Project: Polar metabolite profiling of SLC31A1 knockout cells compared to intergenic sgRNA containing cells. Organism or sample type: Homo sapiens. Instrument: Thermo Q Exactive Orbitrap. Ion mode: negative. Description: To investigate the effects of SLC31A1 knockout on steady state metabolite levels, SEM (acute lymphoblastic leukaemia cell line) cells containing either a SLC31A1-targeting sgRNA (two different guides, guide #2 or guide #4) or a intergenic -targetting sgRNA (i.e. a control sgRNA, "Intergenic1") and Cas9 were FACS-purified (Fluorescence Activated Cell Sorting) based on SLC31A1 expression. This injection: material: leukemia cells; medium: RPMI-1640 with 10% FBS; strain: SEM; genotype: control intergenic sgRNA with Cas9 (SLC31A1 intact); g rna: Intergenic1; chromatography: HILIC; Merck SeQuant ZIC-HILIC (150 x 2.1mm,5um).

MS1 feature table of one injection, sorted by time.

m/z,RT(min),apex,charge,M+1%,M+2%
461.903,12.88,1.2e5,-,-,-
212.020,12.88,9.3e4,-,-,-
151.994,12.90,1.2e6,1,10,72
108.004,12.90,1.0e6,1,9,-
122.991,12.90,4.9e5,-,-,-
167.989,12.90,2.8e5,-,-,-
343.031,12.90,2.1e5,-,-,-
170.997,12.90,1.4e5,-,-,-
233.155,12.90,1.0e5,-,-,-
325.933,12.90,9.3e4,-,-,-
125.002,12.92,1.0e6,-,-,-
154.996,12.92,7.3e5,-,-,-
138.986,12.92,5.0e5,-,-,-
219.015,12.92,3.1e5,-,-,-
156.996,12.92,3.0e5,-,-,-
154.994,12.92,2.7e5,-,-,-
124.994,12.92,1.6e5,-,-,-
96.009,12.92,9.3e4,-,-,-
136.994,12.94,1.3e6,-,-,-
110.991,12.94,1.1e6,-,-,-
458.902,12.94,8.7e5,-,-,-
139.994,12.94,6.7e5,-,-,-
297.912,12.94,4.4e5,-,-,-
125.007,12.94,3.7e5,-,-,-
226.018,12.94,2.6e5,-,-,-
235.942,12.94,1.5e5,-,-,-
328.067,12.94,1.0e5,-,-,-
197.979,12.96,1.0e6,-,-,-
460.900,12.96,5.1e5,-,-,-
357.047,12.96,2.1e5,-,-,-
107.991,12.96,1.2e5,-,-,-
153.947,12.97,2.9e5,-,-,-
271.473,12.97,2.3e5,-,-,-
201.040,12.97,2.2e5,-,-,-
201.004,12.97,1.9e5,-,-,-
126.986,12.97,1.7e5,-,-,-
154.050,12.97,1.6e5,-,-,-
168.012,12.97,1.3e5,-,-,-
124.003,12.97,1.2e5,-,-,-
543.951,12.99,6.1e5,-,-,-
307.031,12.99,4.3e5,-,-,-
198.013,12.99,9.0e4,-,-,-
233.030,13.03,2.3e5,-,-,-
153.948,13.03,1.3e5,-,-,-
792.940,13.03,8.5e4,-,-,-
521.983,13.05,8.4e5,1,14,-
544.953,13.05,1.5e5,-,-,-
545.950,13.07,9.4e4,-,-,-
565.935,13.07,8.5e4,-,-,-
145.014,13.09,3.0e5,-,-,-
295.031,13.09,2.4e5,-,-,-
393.981,13.09,8.4e4,-,-,-
391.052,13.11,3.1e5,1,17,-
309.046,13.11,1.8e5,-,-,-
112.988,13.11,8.9e4,-,-,-
216.015,13.13,2.9e5,-,-,-
305.051,13.15,1.2e6,1,14,-
579.028,13.15,1.1e5,-,-,-
265.020,13.15,9.7e4,-,-,-
209.009,13.17,1.7e5,-,-,-
331.031,13.17,1.6e5,-,-,-
198.060,13.17,8.8e4,-,-,-
363.057,13.19,2.4e5,1,16,-
313.057,13.19,1.0e5,-,-,-
353.036,13.21,1.6e5,-,-,-
236.020,13.23,9.2e5,1,11,-
381.031,13.23,4.5e5,1,13,-
375.057,13.23,3.2e5,-,-,-
249.025,13.23,8.9e4,-,-,-
247.010,13.25,4.5e5,1,9,-
329.052,13.29,1.1e5,-,-,-
263.041,13.35,3.2e5,1,12,-
151.004,13.35,2.5e5,-,-,-
155.035,13.35,1.0e5,-,-,-
137.024,13.35,1.0e5,-,-,-
125.024,13.37,2.3e5,-,-,-
227.020,13.37,2.2e5,-,-,-
236.870,13.37,9.3e4,-,-,-
239.872,13.37,8.8e4,-,-,-
197.009,13.39,5.7e5,1,9,-
198.004,13.39,4.0e5,-,-,-
313.998,13.39,2.7e5,1,20,-
321.047,13.39,2.4e5,-,-,-
203.020,13.39,1.9e5,-,-,-
238.870,13.39,1.4e5,-,-,-
240.871,13.41,2.3e5,-,-,-
234.872,13.41,1.4e5,-,-,-
242.873,13.41,1.1e5,-,-,-
159.030,13.43,7.1e5,-,-,-
231.955,13.43,1.7e5,-,-,-
315.036,13.43,1.7e5,1,24,-
230.962,13.43,1.6e5,-,-,-
215.020,13.43,1.6e5,-,-,-
255.015,13.43,1.2e5,-,-,-
171.030,13.43,8.8e4,-,-,-
231.015,13.45,6.4e5,1,9,-
163.025,13.45,4.0e5,-,-,-
154.015,13.45,1.7e5,-,-,-
287.041,13.45,1.6e5,-,-,-
243.015,13.45,1.2e5,-,-,-
297.025,13.45,8.3e4,-,-,-
261.025,13.47,4.9e5,1,13,-
257.030,13.47,2.9e5,-,-,-
189.041,13.47,2.6e5,-,-,-
138.968,13.49,2.4e5,-,-,-
169.014,13.49,2.0e5,-,-,-
237.871,13.49,1.4e5,-,-,-
204.999,13.51,9.4e4,-,-,-
213.004,13.53,3.8e5,1,12,-
185.969,13.53,2.7e5,-,-,-
393.068,13.53,8.9e4,-,-,-
258.921,13.55,2.8e5,-,-,-
313.931,13.55,1.1e5,-,-,-
247.010,13.59,3.9e5,1,9,-
370.945,13.59,1.0e5,-,-,-
293.891,13.59,9.3e4,-,-,-
252.981,13.61,2.3e5,-,-,-
208.935,13.63,1.9e5,-,-,-
194.940,13.65,1.3e5,-,-,-
347.026,13.65,9.4e4,-,-,-
232.925,13.67,1.2e6,-,-,-
292.892,13.67,4.9e5,-,-,-
310.902,13.67,3.3e5,-,-,-
370.869,13.67,1.4e5,-,-,-
234.922,13.67,1.3e5,-,-,-
286.912,13.67,1.1e5,-,-,-
283.962,13.69,3.1e5,2,26,-
467.141,13.69,1.2e5,-,-,-
103.004,13.69,1.1e5,-,-,-
196.979,13.69,9.5e4,-,-,-
210.932,13.69,8.6e4,-,-,-
145.098,13.73,1.3e5,-,-,-
215.997,13.75,5.2e5,1,10,-
193.014,13.75,1.3e5,-,-,-
336.987,13.75,8.3e4,-,-,-
153.113,13.77,2.9e5,-,-,-
277.020,13.77,1.6e5,-,-,-
233.030,13.77,1.2e5,-,-,-
367.052,13.79,5.8e5,1,15,-
161.009,13.79,3.1e5,-,-,-
361.042,13.79,1.4e5,-,-,-
343.048,13.79,1.3e5,-,-,-
196.062,13.81,2.1e5,-,-,-
146.046,13.81,1.1e5,-,-,-
110.025,13.83,7.1e5,1,6,-
216.051,13.83,4.3e5,-,-,-
284.041,13.83,3.9e5,1,15,-
424.036,13.83,3.9e5,1,18,-
502.013,13.83,3.4e5,1,18,-
159.528,13.83,1.5e5,-,-,-
173.009,13.83,1.5e5,-,-,-
419.988,13.83,1.3e5,-,-,-
380.029,13.83,1.3e5,-,-,-
386.008,13.83,1.2e5,-,-,-
663.117,13.83,9.6e4,-,-,-
423.040,13.83,9.6e4,-,-,-
362.019,13.83,8.3e4,-,-,-
342.045,13.85,1.0e6,-,-,-
364.027,13.85,2.7e5,-,-,-
334.990,13.85,2.3e5,-,-,-
189.041,13.85,1.7e5,-,-,-
172.062,13.85,1.7e5,-,-,-
358.019,13.85,1.0e5,-,-,-
421.063,13.85,9.6e4,-,-,-
145.014,13.87,3.0e5,-,-,-
289.020,13.87,1.3e5,-,-,-
301.020,13.87,1.0e5,-,-,-
501.017,13.87,8.4e4,-,-,-
271.009,13.87,8.4e4,-,-,-
209.009,13.91,1.7e5,-,-,-
112.937,13.91,8.7e4,-,-,-
139.975,13.93,1.3e5,-,-,-
112.988,13.95,2.1e5,-,-,-
220.025,13.97,2.7e5,1,14,-
319.031,13.97,2.4e5,-,-,-
157.014,14.03,1.0e5,-,-,-
283.961,14.07,3.3e5,-,-,-
135.945,14.07,1.5e5,-,-,-
350.976,14.09,1.8e5,-,-,-
231.948,14.09,1.3e5,-,-,-
196.979,14.09,1.2e5,-,-,-
76.970,14.11,8.9e5,-,-,-
170.997,14.11,3.6e5,-,-,-
257.981,14.13,3.3e5,1,15,-
225.004,14.13,9.1e4,-,-,-
313.931,14.25,2.2e5,-,-,-
236.105,14.28,1.4e5,1,19,-
234.922,14.30,2.4e5,-,-,-
174.962,14.30,1.2e5,-,-,-
235.079,14.30,1.2e5,-,-,-
369.198,14.30,1.1e5,-,-,-
156.078,14.30,9.1e4,-,-,-
131.083,14.32,7.9e5,1,6,-
195.086,14.32,3.0e5,-,-,-
156.944,14.32,2.5e5,-,-,-
379.206,14.32,9.5e4,-,-,-
174.955,14.34,5.2e5,-,-,-
155.947,14.34,3.8e5,-,-,-
178.060,14.34,2.1e5,-,-,-
205.095,14.34,1.3e5,-,-,-
183.113,14.36,1.2e6,-,-,-
173.958,14.36,7.5e5,-,-,-
138.094,14.36,2.7e5,-,-,-
233.924,14.38,3.4e5,-,-,-
221.155,14.38,1.1e5,-,-,-
292.891,14.40,7.2e5,-,-,-
235.954,14.40,1.3e5,-,-,-
242.031,14.42,2.3e5,-,-,-
187.025,14.42,1.2e5,-,-,-
259.010,14.44,2.1e5,-,-,-
273.025,14.44,1.7e5,-,-,-
294.179,14.44,1.5e5,-,-,-
76.970,14.52,8.7e5,-,-,-
293.891,14.52,1.5e5,-,-,-
294.888,14.56,1.0e5,-,-,-
367.973,14.60,9.0e4,-,-,-
193.014,14.62,1.1e5,-,-,-
96.977,14.68,3.6e5,-,-,-
444.024,14.68,1.5e5,1,19,-
361.042,14.70,1.4e5,-,-,-
213.999,14.76,1.1e5,-,-,-
114.934,14.78,8.9e4,-,-,-
192.912,14.80,2.8e5,-,-,-
117.929,14.80,1.9e5,-,-,-
274.880,14.80,1.4e5,-,-,-
195.906,14.90,8.8e5,1,8,-
350.861,14.90,2.7e5,-,-,-
273.883,14.90,2.6e5,-,-,-
112.937,14.92,2.7e5,-,-,-
196.903,14.92,2.2e5,-,-,-
272.883,14.94,1.2e6,-,-,-
239.140,14.94,1.5e5,-,-,-
149.009,14.98,9.6e4,-,-,-
140.966,15.00,9.0e4,-,-,-
170.997,15.04,3.3e5,-,-,-
225.004,15.04,1.6e5,-,-,-
227.020,15.04,8.8e4,-,-,-
271.010,15.14,1.2e5,-,-,-
209.009,15.18,8.4e4,-,-,-
286.912,15.20,1.6e5,-,-,-
210.932,15.26,1.1e5,-,-,-
134.961,15.32,1.1e5,-,-,-
170.997,15.46,3.8e5,-,-,-
381.988,15.48,3.5e5,-,-,-
466.869,15.50,1.5e5,-,-,-
282.856,15.52,2.0e5,-,-,-
388.892,15.52,1.6e5,1,26,-
486.876,15.52,1.6e5,-,-,-
414.876,15.52,1.1e5,-,-,-
260.874,15.54,5.2e5,-,-,-
137.941,15.54,1.9e5,-,-,-
474.842,15.54,1.5e5,-,-,-
191.020,15.56,1.1e6,1,8,-
135.945,15.56,5.0e5,-,-,-
158.925,15.56,2.7e5,-,-,-
254.884,15.56,1.8e5,-,-,-
200.986,15.56,1.7e5,-,-,-
245.971,15.56,1.7e5,-,-,-
358.838,15.56,1.2e5,-,-,-
790.943,15.56,1.1e5,1,41,30
317.874,15.56,9.7e4,-,-,-
640.837,15.56,8.5e4,1,38,-
562.858,15.58,2.8e5,-,-,-
340.840,15.58,2.5e5,-,-,-
396.866,15.58,1.7e5,1,28,20
335.902,15.58,8.5e4,-,-,-
318.858,15.60,9.3e5,-,-,-
484.880,15.60,8.0e5,1,26,-
336.899,15.60,3.4e5,-,-,-
139.007,15.60,1.5e5,-,-,-
362.822,15.60,1.1e5,-,-,-
96.960,15.60,9.5e4,-,-,-
544.846,15.60,8.5e4,-,-,-
563.858,15.68,9.0e4,-,-,-
411.090,15.72,1.9e5,-,-,-
398.825,15.76,1.2e5,-,-,-
135.030,15.84,5.7e5,1,6,-
411.998,15.86,1.0e5,-,-,-
283.962,15.90,3.2e5,-,-,-
294.889,15.90,1.0e5,-,-,-
96.977,15.98,2.8e5,-,-,-
444.948,16.06,9.1e5,1,17,-
170.997,16.06,3.7e5,-,-,-
370.869,16.06,2.3e5,-,-,-
221.970,16.06,1.7e5,2,21,-
293.891,16.06,1.5e5,-,-,-
245.954,16.08,3.7e5,-,-,-
138.002,16.08,2.1e5,-,-,-
310.902,16.10,5.0e5,-,-,-
96.977,16.10,3.1e5,-,-,-
446.943,16.12,1.2e5,1,19,-
284.463,16.14,1.0e5,-,-,-
311.902,16.14,1.0e5,-,-,-
141.002,16.18,1.9e5,-,-,-
139.007,16.22,1.2e5,-,-,-
238.128,16.26,9.5e4,-,-,-
351.003,16.28,2.7e5,1,14,39
286.912,16.32,1.6e5,-,-,-
370.944,16.32,1.3e5,1,33,-
214.983,16.36,1.4e5,-,-,-
208.935,16.40,2.7e5,-,-,-
392.864,16.48,1.1e5,-,-,-
467.141,16.50,1.9e5,-,-,-
116.928,16.52,7.9e5,-,-,-
237.125,16.52,6.5e5,-,-,-
96.977,16.52,3.5e5,-,-,-
328.925,16.54,4.0e5,-,-,-
293.176,16.56,7.5e5,-,-,-
210.932,16.58,1.1e5,-,-,-
170.997,16.68,3.6e5,-,-,-
94.993,16.76,3.6e5,-,-,-
116.928,16.78,7.7e5,-,-,-
174.962,16.78,8.9e4,-,-,-
414.845,16.81,9.0e4,-,-,-
250.948,16.87,2.2e5,-,-,-
138.020,16.89,4.1e5,-,-,-
231.974,16.97,2.3e5,1,8,11
268.010,16.99,8.9e4,-,-,-
235.954,17.09,1.2e5,-,-,-
261.966,17.09,1.0e5,-,-,-
172.970,17.13,1.4e5,-,-,-
94.993,17.15,3.6e5,-,-,-
313.931,17.15,2.1e5,-,-,-
314.886,17.19,2.0e5,1,21,-
94.993,17.21,3.7e5,-,-,-
180.958,17.37,1.5e5,-,-,-
94.993,17.49,4.0e5,-,-,-
254.919,17.55,1.6e5,-,-,-
154.960,17.59,1.5e5,-,-,-
354.879,17.63,9.7e4,-,-,-
246.930,17.73,1.4e5,-,-,-
310.878,17.73,1.1e5,-,-,-
376.861,17.73,1.1e5,-,-,-
100.986,17.75,5.0e5,-,-,-
384.876,17.83,9.1e4,-,-,-
80.012,17.85,4.9e5,-,-,-
144.975,17.87,3.9e5,-,-,-
145.983,17.91,6.1e5,-,-,-
138.020,17.91,4.3e5,-,-,-
768.086,17.93,9.6e4,-,-,-
732.095,17.95,3.3e5,-,-,-
754.755,17.95,9.0e4,-,-,-
825.396,17.95,9.0e4,-,-,-
683.443,17.97,2.2e5,-,-,-
396.971,17.97,1.3e5,-,-,-
122.971,17.99,1.1e5,-,-,-
229.026,18.01,1.1e5,-,-,-
845.230,18.01,9.5e4,-,-,-
314.919,18.01,9.4e4,-,-,-
860.053,18.03,2.8e5,-,-,-
306.922,18.03,1.6e5,-,-,-
134.986,18.03,1.4e5,-,-,-
767.418,18.05,3.1e5,-,-,-
838.063,18.05,3.1e5,-,-,-
185.976,18.05,3.0e5,-,-,-
873.383,18.05,2.8e5,-,-,-
124.972,18.05,2.4e5,-,-,-
983.677,18.05,2.1e5,-,-,-
162.969,18.05,2.1e5,-,-,-
122.972,18.05,1.7e5,-,-,-
420.864,18.05,1.5e5,-,-,-
228.837,18.05,1.3e5,-,-,-
315.402,18.05,1.1e5,-,-,-
866.723,18.05,9.0e4,-,-,-
228.943,18.07,3.8e5,-,-,-
163.015,18.07,2.5e5,-,-,-
229.022,18.07,1.7e5,-,-,-
825.063,18.07,1.6e5,-,-,-
91.639,18.07,1.6e5,-,-,-
123.003,18.07,1.1e5,-,-,-
412.886,18.07,9.5e4,-,-,-
401.370,18.09,8.5e5,-,-,-
484.850,18.09,7.4e5,-,-,-
310.935,18.09,6.0e5,-,-,-
844.728,18.09,6.0e5,-,-,-
758.758,18.09,3.4e5,-,-,-
237.932,18.09,3.3e5,-,-,-
666.282,18.09,2.9e5,-,-,-
686.280,18.09,2.6e5,2,94,-
480.852,18.09,2.5e5,-,-,-
134.973,18.09,2.1e5,-,-,-
225.968,18.09,1.6e5,-,-,-
478.857,18.09,1.3e5,-,-,-
590.815,18.09,1.2e5,-,-,-
760.758,18.09,1.2e5,-,-,-
244.963,18.09,1.1e5,-,-,-
335.058,18.09,9.9e4,-,-,-
356.904,18.09,9.9e4,-,-,-
332.901,18.09,9.6e4,-,-,-
272.921,18.11,1.5e6,1,6,-
314.900,18.11,1.4e6,1,4,-
204.971,18.11,1.0e6,-,-,-
277.925,18.11,8.7e5,-,-,-
652.791,18.11,8.4e5,1,11,-
270.942,18.11,7.1e5,-,-,-
376.907,18.11,5.0e5,-,-,-
295.405,18.11,4.1e5,-,-,-
877.713,18.11,4.0e5,-,-,-
416.899,18.11,3.9e5,-,-,-
802.741,18.11,3.7e5,-,-,-
